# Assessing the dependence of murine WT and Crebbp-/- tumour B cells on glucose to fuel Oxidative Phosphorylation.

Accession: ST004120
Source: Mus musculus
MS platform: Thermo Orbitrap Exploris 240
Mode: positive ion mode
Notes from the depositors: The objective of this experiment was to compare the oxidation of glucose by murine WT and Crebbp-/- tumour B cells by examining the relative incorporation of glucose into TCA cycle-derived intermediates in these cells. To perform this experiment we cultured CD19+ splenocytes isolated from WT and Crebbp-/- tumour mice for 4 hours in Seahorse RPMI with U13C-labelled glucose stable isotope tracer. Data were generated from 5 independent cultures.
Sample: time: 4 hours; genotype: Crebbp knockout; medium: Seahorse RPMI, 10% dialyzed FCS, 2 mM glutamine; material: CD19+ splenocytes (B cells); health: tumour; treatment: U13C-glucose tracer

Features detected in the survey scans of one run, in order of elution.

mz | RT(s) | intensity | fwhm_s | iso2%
144.927 | 920 | 5.9e5 | 5 | -
582.273 | 920 | 1.1e5 | 15 | -
162.929 | 920 | 9.9e4 | 13 | -
136.112 | 920 | 6.8e4 | 86 | -
96.957 | 921 | 6.4e4 | 18 | -
850.790 | 922 | 7.2e4 | 6 | -
828.257 | 922 | 6.1e4 | 17 | -
819.790 | 922 | 8.1e4 | 5 | -
735.808 | 922 | 7.2e4 | 6 | -
861.782 | 922 | 7.1e4 | 6 | -
766.808 | 922 | 7.1e4 | 7 | -
892.782 | 922 | 6.8e4 | 5 | -
212.088 | 923 | 1.1e5 | 8 | -
808.799 | 923 | 7.9e4 | 6 | -
777.799 | 923 | 7.6e4 | 5 | -
724.817 | 923 | 6.1e4 | 5 | -
788.790 | 923 | 5.3e4 | 5 | -
670.804 | 924 | 1.5e5 | 6 | -
816.787 | 924 | 1.2e5 | 6 | -
754.786 | 924 | 9.8e4 | 6 | -
568.785 | 924 | 9.1e4 | 7 | -
838.768 | 924 | 8.8e4 | 6 | -
630.785 | 924 | 8.6e4 | 6 | -
692.786 | 924 | 8.6e4 | 6 | -
693.817 | 924 | 7.0e4 | 6 | -
714.768 | 924 | 6.1e4 | 6 | -
785.786 | 924 | 5.2e4 | 4 | -
356.856 | 925 | 5.2e5 | 7 | -
396.849 | 925 | 3.2e5 | 7 | -
462.821 | 925 | 2.2e5 | 7 | -
502.839 | 925 | 1.8e5 | 7 | -
440.838 | 925 | 1.8e5 | 7 | -
564.839 | 925 | 1.6e5 | 7 | -
732.804 | 925 | 1.6e5 | 6 | -
648.822 | 925 | 1.5e5 | 6 | -
524.821 | 925 | 1.3e5 | 6 | -
586.821 | 925 | 1.3e5 | 6 | -
608.803 | 925 | 8.8e4 | 6 | -
502.813 | 925 | 8.5e4 | 6 | -
710.822 | 925 | 7.0e4 | 7 | -
546.803 | 925 | 6.7e4 | 6 | -
824.774 | 925 | 5.9e4 | 5 | -
774.795 | 925 | 5.3e4 | 4 | -
194.118 | 926 | 1.0e6 | 15 | -
290.884 | 926 | 9.5e5 | 8 | -
334.874 | 926 | 3.8e5 | 8 | -
418.857 | 926 | 2.1e5 | 7 | -
542.858 | 926 | 1.5e5 | 7 | -
480.857 | 926 | 1.4e5 | 8 | -
312.892 | 926 | 1.2e5 | 7 | -
686.778 | 926 | 1.2e5 | 5 | -
268.902 | 926 | 1.1e5 | 7 | -
770.759 | 926 | 7.3e4 | 5 | -
292.882 | 926 | 7.0e4 | 8 | -
584.759 | 926 | 6.5e4 | 6 | -
708.759 | 926 | 6.4e4 | 5 | -
626.840 | 926 | 5.2e4 | 7 | -
646.760 | 926 | 5.2e4 | 5 | -
478.794 | 927 | 1.5e5 | 6 | -
664.796 | 927 | 1.2e5 | 6 | -
396.875 | 927 | 9.3e4 | 10 | -
224.912 | 927 | 9.2e4 | 7 | -
748.778 | 927 | 8.5e4 | 6 | -
602.796 | 927 | 8.3e4 | 6 | -
832.760 | 927 | 8.3e4 | 5 | -
540.795 | 927 | 7.6e4 | 6 | -
186.918 | 927 | 7.5e4 | 10 | -
518.787 | 927 | 6.3e4 | 6 | -
624.777 | 927 | 6.1e4 | 6 | -
786.734 | 927 | 5.4e4 | 4 | -
372.830 | 928 | 3.3e5 | 7 | -
412.823 | 928 | 2.1e5 | 6 | -
558.831 | 928 | 1.3e5 | 7 | -
456.812 | 928 | 1.3e5 | 6 | -
580.813 | 928 | 1.2e5 | 6 | -
434.830 | 928 | 1.2e5 | 7 | -
496.831 | 928 | 1.0e5 | 7 | -
702.752 | 928 | 9.8e4 | 5 | -
518.813 | 928 | 9.4e4 | 6 | -
764.752 | 928 | 8.2e4 | 6 | -
412.848 | 928 | 7.8e4 | 7 | -
848.734 | 928 | 5.7e4 | 4 | -
724.733 | 928 | 5.1e4 | 5 | -
306.858 | 929 | 6.0e5 | 7 | -
350.848 | 929 | 2.7e5 | 7 | -
428.797 | 929 | 1.5e5 | 7 | -
494.768 | 929 | 1.2e5 | 6 | -
680.770 | 929 | 1.1e5 | 6 | -
328.866 | 929 | 9.2e4 | 9 | -
780.726 | 929 | 8.3e4 | 6 | -
472.786 | 929 | 8.2e4 | 7 | -
308.856 | 929 | 8.1e4 | 8 | -
618.769 | 929 | 6.9e4 | 7 | -
864.708 | 929 | 6.3e4 | 4 | -
802.708 | 929 | 5.9e4 | 5 | -
640.752 | 929 | 5.3e4 | 4 | -
658.788 | 929 | 5.3e4 | 7 | -
162.899 | 930 | 7.0e5 | 5 | -
388.804 | 930 | 2.1e5 | 9 | -
574.805 | 930 | 1.6e5 | 7 | -
